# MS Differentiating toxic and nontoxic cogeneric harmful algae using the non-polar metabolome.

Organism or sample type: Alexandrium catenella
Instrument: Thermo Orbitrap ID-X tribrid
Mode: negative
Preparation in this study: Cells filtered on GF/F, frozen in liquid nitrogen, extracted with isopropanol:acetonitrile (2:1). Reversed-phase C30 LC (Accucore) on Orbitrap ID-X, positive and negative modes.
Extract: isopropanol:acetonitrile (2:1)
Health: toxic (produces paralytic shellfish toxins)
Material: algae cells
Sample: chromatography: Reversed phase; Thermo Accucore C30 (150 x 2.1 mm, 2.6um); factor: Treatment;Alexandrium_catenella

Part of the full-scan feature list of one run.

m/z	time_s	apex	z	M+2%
336.859	3	3.2e5	-	-
225.897	7	1.0e5	-	-
221.843	7	7.6e4	-	-
217.866	7	1.3e5	-	-
215.869	8	1.8e5	-	-
205.840	8	1.6e5	-	-
219.846	8	1.0e5	-	-
349.944	8	9.9e4	-	-
207.837	9	1.7e5	-	-
197.808	9	1.1e5	-	-
195.811	9	9.5e4	-	-
255.823	10	9.2e4	-	-
170.833	21	1.7e5	1	-
163.897	31	9.5e4	-	-
200.859	39	8.7e4	-	-
173.926	39	1.5e5	-	-
212.911	40	1.4e5	-	-
341.913	41	3.1e5	-	-
339.916	41	3.1e5	-	-
163.897	41	2.4e5	-	-
165.894	41	8.7e4	-	-
157.863	42	4.7e5	-	-
209.834	42	3.7e5	-	-
154.869	42	2.7e5	-	-
259.817	42	2.5e5	-	-
156.866	42	2.0e5	-	-
219.846	42	1.9e5	-	-
297.869	42	1.8e5	-	-
299.866	42	1.8e5	-	-
221.843	42	1.5e5	-	-
215.869	42	1.1e5	-	-
159.860	42	1.1e5	-	-
158.847	42	3.3e5	-	-
166.833	42	2.1e5	-	-
204.792	42	1.5e5	-	-
1197.535	43	2.4e5	-	-
320.888	43	1.4e5	-	-
436.126	43	1.4e5	-	-
595.260	43	1.2e5	-	-
351.104	43	9.8e4	-	-
516.084	43	9.6e4	-	-
757.423	43	8.4e4	-	-
196.911	43	4.6e5	-	-
330.917	43	3.5e5	-	-
184.927	43	2.1e5	-	-
394.079	43	2.1e5	-	-
166.026	43	1.7e5	-	-
296.036	43	1.4e5	-	-
326.133	43	1.1e5	-	-
432.142	43	8.4e4	-	-
244.047	43	8.0e4	-	-
310.070	44	4.8e5	1	35
1187.505	44	4.7e5	1	-
294.039	44	4.3e5	-	-
165.940	44	3.1e5	-	-
181.017	44	3.0e5	-	-
939.642	44	2.4e5	1	38
328.062	44	2.1e5	-	-
342.943	44	1.7e5	-	-
265.039	44	1.6e5	-	-
456.925	44	1.6e5	-	-
455.928	44	1.4e5	-	-
227.967	44	1.3e5	-	-
233.845	44	1.2e5	-	-
209.944	44	1.0e5	-	-
275.960	44	9.5e4	-	-
209.949	44	8.9e4	-	-
388.876	44	3.3e5	-	-
398.905	44	3.0e5	-	-
243.099	44	2.9e5	-	-
492.889	44	2.8e5	-	-
408.934	44	2.2e5	1	19
222.969	44	2.1e5	-	-
168.038	44	2.0e5	-	-
150.947	44	2.0e5	-	-
228.964	44	1.6e5	-	-
514.884	44	1.5e5	-	-
332.854	44	1.5e5	-	-
585.231	44	1.4e5	-	-
213.044	44	1.4e5	-	-
268.096	44	1.4e5	-	-
270.799	44	1.2e5	-	-
226.036	44	1.1e5	-	-
294.075	44	1.1e5	-	-
298.849	44	1.1e5	-	-
494.886	44	1.0e5	-	-
167.937	44	9.7e4	-	-
550.848	44	9.6e4	-	-
230.997	44	9.5e4	-	-
449.082	44	9.1e4	-	-
209.013	44	8.3e4	-	-
201.951	44	8.0e4	-	-
184.038	44	7.9e4	-	-
286.822	44	7.8e4	-	-
215.033	45	4.9e5	-	-
257.897	45	3.7e5	-	-
480.863	45	3.0e5	1	-
276.893	45	2.7e5	-	-
380.844	45	2.5e5	-	-
378.847	45	2.5e5	-	-
358.850	45	2.3e5	-	-
470.834	45	2.3e5	1	103
271.889	45	2.1e5	-	-
264.868	45	2.1e5	-	-
284.925	45	2.0e5	-	-
314.794	45	1.8e5	-	-
237.044	45	1.8e5	-	-
494.826	45	1.7e5	-	-
324.823	45	1.6e5	-	-
208.906	45	1.6e5	-	-
356.852	45	1.6e5	-	-
331.918	45	1.5e5	-	-
382.842	45	1.4e5	-	-
403.089	45	1.4e5	-	-
152.973	45	1.4e5	-	-
266.804	45	1.3e5	-	-
448.832	45	1.3e5	-	-
492.829	45	1.3e5	-	-
522.915	45	1.2e5	-	-
456.864	45	1.2e5	-	-
152.944	45	1.2e5	-	-
237.839	45	1.2e5	-	-
326.820	45	1.1e5	-	-
392.810	45	1.1e5	-	-
324.883	45	1.1e5	-	-
1788.524	45	9.2e4	-	-
220.932	45	9.0e4	-	-
436.806	45	9.0e4	-	-
316.791	45	8.8e4	-	-
1190.507	45	8.8e4	-	-
224.812	45	8.5e4	-	-
496.823	45	8.4e4	-	-
286.922	45	8.4e4	-	-
152.883	45	7.9e4	-	-
189.103	45	7.7e4	-	-
232.844	45	4.3e5	-	-
370.876	45	3.7e5	-	-
274.896	45	3.5e5	-	-
482.860	45	3.5e5	1	45
248.865	45	3.3e5	-	-
320.889	45	3.2e5	1	81
390.873	45	3.1e5	1	32
490.892	45	3.0e5	-	-
289.949	45	2.6e5	1	31
280.921	45	2.5e5	-	-
332.915	45	2.5e5	-	-
266.865	45	2.5e5	-	-
269.892	45	2.4e5	-	-
312.857	45	2.2e5	1	56
310.860	45	2.2e5	-	-
380.905	45	2.2e5	-	-
206.908	45	1.9e5	-	-
502.857	45	1.8e5	1	93
268.801	45	1.8e5	-	-
322.825	45	1.7e5	-	-
294.953	45	1.5e5	-	-
342.883	45	1.4e5	-	-
334.851	45	1.4e5	-	-
360.847	45	1.4e5	-	-
446.835	45	1.4e5	-	-
474.828	45	1.4e5	1	-
438.803	45	1.2e5	-	-
458.861	45	1.2e5	-	-
268.862	45	1.2e5	-	-
214.937	45	1.1e5	-	-
410.074	45	1.0e5	-	-
352.912	45	1.0e5	-	-
210.842	45	9.8e4	-	-
430.056	45	9.6e4	-	-
296.851	45	9.1e4	-	-
468.890	45	9.1e4	-	-
184.868	45	8.9e4	-	-
270.893	45	8.4e4	-	-
450.830	45	8.0e4	-	-
302.828	45	7.7e4	-	-
512.886	46	2.2e5	-	-
434.869	46	2.1e5	1	110
400.902	46	1.8e5	-	-
212.940	46	1.6e5	-	-
163.002	46	1.5e5	-	-
290.957	46	1.4e5	-	-
341.088	46	1.2e5	-	-
238.836	46	1.2e5	-	-
438.864	46	1.2e5	-	-
560.875	46	1.1e5	-	-
558.878	46	1.1e5	-	-
586.810	46	1.1e5	-	-
448.893	46	1.0e5	-	-
276.954	46	9.5e4	-	-
1253.361	46	9.5e4	-	-
426.838	46	9.4e4	-	-
274.961	46	9.3e4	-	-
328.917	46	9.2e4	-	-
305.903	46	8.6e4	-	-
570.843	46	8.6e4	-	-
224.966	46	8.4e4	-	-
588.808	46	7.8e4	-	-
357.853	46	7.7e4	-	-
340.946	47	4.3e5	1	-
275.958	47	2.0e5	1	-
